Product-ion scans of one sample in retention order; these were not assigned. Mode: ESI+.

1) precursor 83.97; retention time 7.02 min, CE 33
83.87|1.000

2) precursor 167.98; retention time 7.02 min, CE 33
83.80|0.161
84.98|0.070
97.04|0.010
105.04|0.014
107.10|0.021
110.97|0.015
116.91|0.010
120.86|0.310
121.97|0.202
122.94|0.090
123.93|0.020
124.88|0.031
126.04|0.016
129.93|0.021
130.98|0.029
131.92|0.051
132.93|0.017
134.26|0.017
134.94|0.056
136.06|0.028
139.00|0.176
140.13|0.271
141.19|0.017
148.16|0.028
149.04|0.404
149.91|1.000
150.99|0.743
168.11|0.038

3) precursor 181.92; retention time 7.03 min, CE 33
132.96|0.510
133.97|1.000
135.06|0.391
135.94|0.042
149.02|0.015
160.86|0.019
161.98|0.036
163.22|0.077
163.96|0.132
165.06|0.019
180.09|0.012

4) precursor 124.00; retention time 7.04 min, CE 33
56.90|0.016
67.99|0.079
95.00|0.021
106.87|1.000
123.97|0.789

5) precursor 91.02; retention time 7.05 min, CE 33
89.95|1.000
90.91|0.207

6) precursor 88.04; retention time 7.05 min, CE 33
86.86|0.078
87.96|1.000

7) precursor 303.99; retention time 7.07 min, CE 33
111.07|0.017
198.45|0.011
199.06|0.172
257.00|0.014
271.68|0.011
285.39|0.039
286.86|1.000

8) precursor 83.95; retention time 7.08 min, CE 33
81.89|0.001
83.82|1.000

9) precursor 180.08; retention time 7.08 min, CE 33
123.08|0.026
132.12|0.194
133.05|0.813
134.03|1.000
134.93|0.277
135.83|0.021
136.89|0.021
143.92|0.011
144.88|0.020
146.95|0.045
148.03|0.020
149.03|0.020
150.00|0.018
151.00|0.069
152.09|0.049
160.99|0.131
162.07|0.332
163.00|0.857
164.03|0.012
180.04|0.037

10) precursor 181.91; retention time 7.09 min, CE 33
132.91|0.456
133.93|1.000
134.99|0.398
136.01|0.062
148.94|0.012
160.77|0.017
161.98|0.034
162.94|0.052
163.82|0.179
165.03|0.022
180.24|0.013

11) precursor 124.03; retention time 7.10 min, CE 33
56.85|0.017
67.83|0.091
78.96|0.010
94.94|0.022
105.96|0.048
106.91|1.000
123.96|0.716

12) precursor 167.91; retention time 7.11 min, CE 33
83.82|0.297
84.93|0.079
96.99|0.013
104.84|0.019
106.94|0.038
108.04|0.018
109.03|0.017
110.84|0.017
117.08|0.011
120.50|0.052
121.12|0.406
122.04|0.214
123.11|0.113
124.07|0.020
125.04|0.057
126.04|0.026
129.79|0.019
131.17|0.046
132.04|0.058
132.92|0.016
134.90|0.036
136.00|0.027
136.95|0.013
138.34|0.035
139.07|0.199
140.03|0.370
148.99|0.473
149.99|1.000
151.05|0.835
152.20|0.018
168.03|0.049

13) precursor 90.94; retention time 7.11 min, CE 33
60.02|0.008
72.04|0.015
73.01|0.046
73.91|0.025
90.97|1.000

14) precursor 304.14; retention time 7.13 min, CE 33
111.02|0.012
199.01|0.161
285.11|0.018
286.73|1.000

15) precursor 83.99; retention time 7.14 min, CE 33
83.91|1.000

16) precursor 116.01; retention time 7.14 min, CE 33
55.85|0.018
69.91|0.014
73.92|0.014
83.81|1.000
86.91|0.044
87.87|0.025
96.85|0.089
98.03|0.031
98.94|0.018
115.96|0.711

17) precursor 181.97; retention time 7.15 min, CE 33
133.01|0.478
134.06|1.000
135.10|0.383
136.06|0.047
160.90|0.022
161.96|0.035
163.18|0.085
163.97|0.275
165.07|0.028

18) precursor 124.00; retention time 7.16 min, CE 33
56.85|0.015
67.89|0.077
95.00|0.013
105.94|0.037
106.89|1.000
123.90|0.603

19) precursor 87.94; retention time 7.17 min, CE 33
86.83|0.087
87.91|1.000

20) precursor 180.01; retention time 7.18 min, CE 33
56.90|0.010
73.77|0.017
109.03|0.012
121.10|0.015
122.96|0.051
131.89|0.149
133.01|0.879
133.94|0.817
134.96|0.297
136.04|0.029
136.98|0.026
145.03|0.035
146.97|0.060
148.12|0.024
150.55|0.045
151.19|0.092
152.17|0.055
153.15|0.015
159.93|0.010
160.95|0.211
162.03|0.365
163.11|1.000
179.98|0.045

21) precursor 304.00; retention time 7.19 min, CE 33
111.12|0.020
199.06|0.192
256.97|0.014
258.02|0.010
285.18|0.033
286.05|0.097
286.81|1.000

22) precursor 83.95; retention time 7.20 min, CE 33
83.84|1.000

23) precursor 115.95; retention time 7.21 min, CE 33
55.94|0.013
69.80|0.011
72.86|0.011
73.90|0.019
83.90|1.000
85.00|0.019
86.90|0.031
88.02|0.033
96.92|0.087
97.85|0.034
98.86|0.021
115.96|0.775

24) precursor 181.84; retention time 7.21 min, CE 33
133.06|0.487
134.05|1.000
135.00|0.387
136.10|0.043
152.95|0.010
161.03|0.018
161.96|0.035
163.07|0.075
164.01|0.203
165.10|0.018

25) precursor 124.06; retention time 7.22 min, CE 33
56.95|0.018
67.90|0.076
94.91|0.020
106.07|0.080
106.79|1.000
124.00|0.787

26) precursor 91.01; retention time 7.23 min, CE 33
71.91|0.039
72.90|0.047
90.89|1.000

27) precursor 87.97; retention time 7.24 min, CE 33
86.90|0.077
87.88|1.000

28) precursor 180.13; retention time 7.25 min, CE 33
123.04|0.022
132.02|0.089
133.01|0.697
133.92|1.000
135.00|0.258
136.13|0.014
137.00|0.011
145.01|0.018
146.88|0.022
148.13|0.022
150.94|0.046
152.02|0.027
160.85|0.105
161.86|0.188
162.97|0.658
180.04|0.034

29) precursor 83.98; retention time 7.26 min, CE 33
83.85|1.000

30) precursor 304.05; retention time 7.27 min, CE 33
111.14|0.018
199.02|0.177
284.95|0.016
285.92|0.055
286.93|1.000

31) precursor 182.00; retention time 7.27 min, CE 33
132.92|0.474
133.94|1.000
134.99|0.410
135.94|0.050
153.12|0.010
160.83|0.017
162.04|0.038
163.21|0.075
163.85|0.259
165.07|0.030
180.19|0.011
181.95|0.010

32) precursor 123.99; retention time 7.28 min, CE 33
56.88|0.014
67.84|0.081
78.94|0.011
95.01|0.018
106.13|0.062
107.06|1.000
123.87|0.762

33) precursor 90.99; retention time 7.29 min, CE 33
60.08|0.002
61.91|0.013
71.98|0.048
72.99|0.029
74.02|0.008
90.80|1.000

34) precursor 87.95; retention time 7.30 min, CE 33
86.99|0.102
87.95|1.000

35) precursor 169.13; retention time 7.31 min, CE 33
84.81|0.029
108.96|0.022
122.00|0.045
122.92|0.059
123.90|0.014
125.03|0.019
131.98|0.015
132.90|0.020
140.05|0.076
141.06|1.000
149.97|0.120
151.00|0.425
151.97|0.161
169.00|0.011

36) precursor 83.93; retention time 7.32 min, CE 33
83.45|0.080
84.05|1.000

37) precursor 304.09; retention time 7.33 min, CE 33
111.09|0.015
199.20|0.176
284.95|0.020
285.98|0.065
286.80|1.000

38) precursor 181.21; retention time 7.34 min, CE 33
131.89|0.032
132.94|0.560
134.03|1.000
135.01|0.344
136.01|0.033
160.93|0.021
162.00|0.062
162.95|0.207
164.09|0.039

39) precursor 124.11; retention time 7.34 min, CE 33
56.95|0.017
67.82|0.070
78.88|0.018
94.92|0.024
105.99|0.042
106.86|1.000
123.87|0.657

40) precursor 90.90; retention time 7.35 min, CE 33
72.84|0.054
90.85|1.000

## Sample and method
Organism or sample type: Nicotiana tabacum
Strain: White Burley
Material: leaf
Method: LC-MS positive ion mode, Thermo LTQ
Dataset: M-CMV infected Nicotiana tabacum
